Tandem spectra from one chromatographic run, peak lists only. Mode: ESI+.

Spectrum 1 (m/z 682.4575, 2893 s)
mz,intensity
665.7468,100
664.7072,54
619.7769,31
637.7836,23
624.7220,21
637.1298,17
647.8128,16
570.6055,11
524.9658,10
547.6652,10
541.7698,8
581.8161,7
483.4896,7
186.9979,7
185.2296,6
626.7191,6
563.7706,6
621.8875,6
525.8741,5
251.8424,5
643.0643,5
639.6242,5
633.7375,5
454.7216,5
647.1525,5
623.8180,5
224.1167,4
186.2171,4
622.8529,4
601.7670,4
469.6685,4
650.0299,4

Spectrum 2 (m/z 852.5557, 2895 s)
mz,intensity
834.9531,100
184.2030,28
793.8331,27
795.1464,24
667.8766,22
836.0754,18
750.7764,16
496.5512,15
551.8892,15
698.4642,14
840.8984,14
625.9896,13
697.7589,12
776.9192,11
818.9137,11
692.9659,10
602.6632,10
793.1985,10
820.9471,9
738.0879,9
641.8251,9
455.4776,9
588.6320,9
535.5739,8
765.9303,8
788.7966,8
428.3664,7
566.7692,7
550.7726,7
696.6302,7
228.2777,7
570.3696,7
467.4629,6
775.8575,6
817.4757,6
572.5308,6

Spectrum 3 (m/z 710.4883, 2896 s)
mz,intensity
647.4206,100
591.3583,66
553.3063,34
609.3681,26
535.2955,25
497.2441,16
665.4306,9
184.0728,6
495.2646,4

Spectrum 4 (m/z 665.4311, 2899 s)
mz,intensity
647.6498,100
609.5520,40
591.5762,10

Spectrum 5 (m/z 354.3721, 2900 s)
mz,intensity
103.1238,100
175.1938,55
337.3831,29

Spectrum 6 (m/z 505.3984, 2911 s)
mz,intensity
487.5745,100
447.5251,10
488.5676,8
497.1402,8
473.6671,6
389.7758,5

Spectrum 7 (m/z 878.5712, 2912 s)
mz,intensity
793.7053,100
861.1696,90
851.6417,79
869.9121,73
798.2953,72
819.0656,57
558.5153,48
832.8469,47
693.7855,42
843.9814,42
622.8792,35
674.6964,35
835.0334,34
860.2592,30
520.5454,29
473.4467,27
637.4542,27
861.9669,26
699.9639,26
746.1868,25
847.1450,25
834.3970,24
826.0272,23
819.8766,23
589.7932,23
730.9790,22
626.6346,21
605.4084,21
726.8357,21
634.7086,20
815.5219,19
548.8600,19
785.9570,18
842.7797,18
463.7153,17
511.3615,17

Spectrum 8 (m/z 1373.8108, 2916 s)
mz,intensity
1035.2129,100
1035.9929,66
1126.7051,66
1355.3838,49
697.7941,36
1316.9905,31
485.9053,31
1241.1046,30
1330.2321,28
640.6633,27
1036.7108,26
1132.0616,24
1171.0765,22
1026.2288,21
541.4379,21
841.0320,18
1357.5753,18
514.5115,16
516.9218,15
988.4102,15
921.3257,15
1356.8601,13
1078.5166,13
973.5897,13
1319.0951,12
1337.2421,12
737.7539,12
638.5294,12
1337.8450,11
1339.1732,10
802.3575,10
1143.5552,9
1032.5466,9
389.6542,9
492.7798,8
997.0984,8

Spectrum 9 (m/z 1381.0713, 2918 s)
mz,intensity
704.7609,100
887.8263,98
677.7798,66
718.8840,10

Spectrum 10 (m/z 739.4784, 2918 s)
mz,intensity
184.0728,100
185.0764,17
488.3848,12
186.0775,6
390.4073,5
377.2682,5
95.0853,4
266.2817,4

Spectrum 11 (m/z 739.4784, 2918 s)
mz,intensity
722.8208,100
599.6940,73
184.1778,68
488.5800,52
377.4545,51
364.3867,30
681.7252,30
475.6527,29
680.6913,29
721.9460,23
598.6532,21
723.7579,17
390.4769,16
500.6001,12
185.2387,11
581.8752,8
642.7460,7
679.7067,6
682.6621,6
610.0709,6
461.4583,5
663.9412,5
608.8910,5
528.6343,5
186.1440,4
641.8479,4
695.6077,4
697.8312,4
584.7290,4
697.0369,4

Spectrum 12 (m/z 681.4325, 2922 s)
mz,intensity
625.5410,100
569.5001,17
647.6316,12
184.1112,7
626.2673,6

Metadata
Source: Homo sapiens
Instrument: LTQ Orbitrap Velos
Treatment: icMERS-CoV infection
Material: primary human airway epithelial cells
Method: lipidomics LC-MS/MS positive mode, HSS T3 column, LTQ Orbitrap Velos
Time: 12 h
Project: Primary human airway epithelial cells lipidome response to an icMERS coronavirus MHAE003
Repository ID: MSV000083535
